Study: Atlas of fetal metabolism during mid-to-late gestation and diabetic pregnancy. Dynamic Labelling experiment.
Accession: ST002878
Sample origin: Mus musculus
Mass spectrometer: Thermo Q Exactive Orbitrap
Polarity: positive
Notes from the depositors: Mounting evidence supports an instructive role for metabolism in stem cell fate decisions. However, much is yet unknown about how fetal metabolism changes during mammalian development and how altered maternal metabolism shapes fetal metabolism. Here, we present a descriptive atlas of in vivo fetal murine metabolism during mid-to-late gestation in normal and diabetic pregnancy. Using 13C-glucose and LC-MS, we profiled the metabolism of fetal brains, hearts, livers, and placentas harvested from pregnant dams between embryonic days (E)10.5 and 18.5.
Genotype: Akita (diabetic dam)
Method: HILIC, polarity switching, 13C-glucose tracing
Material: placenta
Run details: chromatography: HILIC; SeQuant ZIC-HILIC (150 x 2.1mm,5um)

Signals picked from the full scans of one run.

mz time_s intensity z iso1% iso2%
128.9465 1384 1.3e4 - - -
183.1375 1384 1.2e4 - - -
243.1481 1384 1.2e4 - - -
121.1011 1384 1.2e4 - - -
135.1164 1384 1.2e4 - - -
152.1065 1384 1.1e4 - - -
137.1320 1384 1.1e4 - - -
153.1269 1384 1.0e4 - - -
105.0335 1384 1.0e4 - - -
133.1008 1384 1.0e4 - - -
195.1374 1384 1.0e4 - - -
93.0701 1384 9.8e3 - - -
123.9641 1384 9.0e3 - - -
181.1217 1384 8.5e3 - - -
81.0702 1384 8.4e3 - - -
171.1006 1384 8.2e3 - - -
191.1787 1384 8.2e3 - - -
186.9114 1384 7.1e3 - - -
182.1171 1384 6.9e3 - - -
105.0699 1384 6.8e3 - - -
215.1633 1384 6.6e3 - - -
156.1015 1384 6.5e3 - - -
139.9871 1384 6.4e3 - - -
83.0859 1384 6.3e3 - - -
199.1435 1384 5.9e3 - - -
360.3220 1388 7.8e4 - - -
228.2314 1388 6.0e4 - - -
200.2003 1388 5.4e4 - - -
172.1690 1388 3.6e4 - - -
210.1847 1388 3.1e4 - - -
125.0708 1388 2.9e4 - - -
336.3245 1388 2.8e4 - - -
247.1794 1388 2.8e4 - - -
186.1847 1388 2.7e4 - - -
156.1378 1388 2.3e4 - - -
327.0769 1388 2.2e4 - - -
144.1379 1388 2.0e4 - - -
169.1330 1388 1.7e4 - - -
220.1687 1388 1.7e4 - - -
168.1377 1388 1.6e4 - - -
154.1222 1388 1.5e4 - - -
209.0592 1388 1.3e4 - - -
284.2937 1388 1.2e4 - - -
166.1222 1388 1.2e4 - - -
113.1088 1388 1.1e4 - - -
249.1952 1388 1.1e4 - - -
140.1065 1388 1.0e4 - - -
151.0862 1388 9.6e3 - - -
116.1068 1388 8.3e3 - - -
251.1991 1388 7.5e3 - - -
227.2109 1388 7.2e3 - - -
138.0909 1388 6.0e3 - - -
138.0658 1388 4.5e3 - - -
95.0857 1391 5.1e4 - - -
112.1144 1391 3.9e4 - - -
122.0962 1391 3.6e4 - - -
295.0693 1391 3.0e4 - - -
112.1076 1391 1.5e4 - - -
219.0468 1391 1.2e4 - - -
180.1014 1391 9.7e3 - - -
136.1118 1391 6.8e3 - - -
95.0606 1394 6.4e4 - - -
112.0871 1394 3.7e4 - - -
112.1080 1394 1.6e4 - - -
369.3824 1394 1.2e4 - - -
352.8985 1394 5.0e3 - - -
128.9686 1394 4.5e3 - - -
484.8936 1394 4.0e3 - - -
158.0959 1398 1.4e4 - - -
341.3511 1398 1.3e4 - - -
409.1419 1398 7.3e3 - - -
285.2889 1398 7.0e3 - - -
198.0907 1398 5.0e3 - - -
169.0717 1398 3.7e3 - - -
130.0648 1398 3.4e3 - - -
246.2417 1401 5.9e4 - - -
680.4774 1401 5.6e4 1 46 11
274.2729 1401 4.4e4 - - -
216.0657 1401 3.5e4 - - -
685.4327 1401 1.9e4 1 44 -
313.3199 1401 1.6e4 - - -
154.0526 1401 1.1e4 - - -
122.0599 1401 8.3e3 - - -
144.0804 1401 7.4e3 - - -
387.1602 1401 5.5e3 - - -
234.9046 1401 4.6e3 - - -
72.0448 1401 3.8e3 - - -
176.0347 1401 3.1e3 - - -
73.0652 1401 3.1e3 - - -
90.0916 1405 4.1e4 - - -
218.2106 1405 2.2e4 - - -
145.0756 1405 1.3e4 - - -
213.0355 1405 3.2e3 - - -
512.5015 1408 6.9e3 - - -
141.0655 1408 2.9e3 - - -
168.0683 1412 5.6e4 - - -
130.1223 1412 3.0e4 - - -
182.0840 1412 4.2e3 - - -
99.0806 1412 2.7e3 - - -
124.0965 1412 2.7e3 - - -
101.0711 1412 2.5e3 - - -
647.4561 1415 1.2e4 1 53 -
230.9156 1415 3.7e3 - - -
487.8394 1415 3.4e3 - - -
95.0857 1418 4.5e4 - - -
232.0396 1418 1.4e4 - - -
112.0507 1418 3.7e3 - - -
206.0242 1422 8.9e3 - - -
427.1524 1422 3.4e3 - - -
131.1255 1422 3.0e3 - - -
199.0958 1422 2.9e3 - - -
97.0398 1422 2.5e3 - - -
463.9513 1422 2.5e3 - - -
540.5326 1425 5.1e3 - - -
275.2570 1425 3.1e3 - - -
262.1426 1425 2.9e3 - - -
148.0962 1425 2.7e3 - - -
140.0692 1429 2.1e3 - - -
160.9664 1432 3.1e3 - - -
249.1841 1432 2.3e3 - - -
369.0218 1436 5.7e4 1 20 69
413.0113 1436 1.1e4 1 23 85
128.9691 1436 4.4e3 - - -
91.0949 1436 2.5e3 - - -
120.0555 1436 2.3e3 - - -
128.9392 1439 4.8e3 - - -
283.2815 1439 2.6e3 - - -
214.9831 1439 2.0e3 - - -
112.1078 1443 2.3e4 - - -
393.4424 1443 3.0e3 - - -
396.8469 1443 2.6e3 - - -
234.9073 1446 3.6e3 - - -
482.4032 1446 2.5e3 - - -
160.9008 1446 2.1e3 - - -
573.9491 1450 3.0e3 - - -
280.2623 1450 2.9e3 - - -
98.9843 1450 2.9e3 - - -
370.1844 1453 2.3e3 - - -
110.1045 1457 3.0e3 - - -
132.1014 1457 3.0e3 - - -
198.1481 1457 1.9e3 - - -
291.1691 1460 2.7e3 - - -
96.0807 1460 2.0e3 - - -
212.1638 1460 1.8e3 - - -
446.4240 1464 3.3e3 - - -
255.2309 1464 2.6e3 - - -
233.1892 1464 2.2e3 - - -
793.7626 1464 1.9e3 - - -
215.0936 1467 2.3e3 - - -
314.3042 1467 2.1e3 - - -
466.8551 1467 2.0e3 - - -
392.2857 1470 2.7e3 - - -
253.1786 1470 2.4e3 - - -
526.4289 1470 2.4e3 - - -
249.1841 1470 2.3e3 - - -
112.1082 1474 2.5e4 - - -
130.0317 1474 2.0e3 - - -
178.1332 1477 6.2e3 - - -
157.0851 1477 3.1e3 - - -
884.7892 1477 2.6e3 - - -
198.1846 1477 2.6e3 - - -
134.0709 1477 2.4e3 - - -
288.1431 1477 2.2e3 - - -
95.0857 1481 6.7e4 - - -
354.2087 1481 3.6e3 - - -
200.2003 1481 2.6e3 - - -
97.0398 1481 2.6e3 - - -
112.1027 1484 4.0e3 - - -
213.1840 1484 3.3e3 - - -
141.1382 1484 2.9e3 - - -
240.1695 1484 2.6e3 - - -
130.0648 1488 2.6e3 - - -
88.0218 1488 2.2e3 - - -
438.3770 1491 2.9e3 - - -
124.0869 1491 2.6e3 - - -
153.1018 1491 2.6e3 - - -
416.2131 1491 2.4e3 - - -
258.2418 1491 2.3e3 - - -
244.1322 1495 2.6e3 - - -
123.0914 1495 2.5e3 - - -
321.0396 1498 3.1e3 - - -
128.9319 1498 2.2e3 - - -
815.7445 1498 2.0e3 - - -
112.1081 1502 2.9e4 - - -
102.0914 1502 2.5e4 - - -
452.3197 1502 2.5e3 - - -
128.9481 1505 4.1e4 - - -
185.1531 1505 3.0e3 - - -
223.1684 1505 2.2e3 - - -
128.9388 1509 4.2e3 - - -
448.8485 1509 2.9e3 - - -
171.1004 1509 2.6e3 - - -
112.1285 1509 2.5e3 - - -
129.1270 1509 2.5e3 - - -
625.7997 1512 4.3e3 - - -
112.1028 1512 4.2e3 - - -
361.0319 1512 3.9e3 - - -
327.3357 1512 3.2e3 - - -
101.0791 1512 3.0e3 - - -
360.3219 1512 2.4e3 - - -
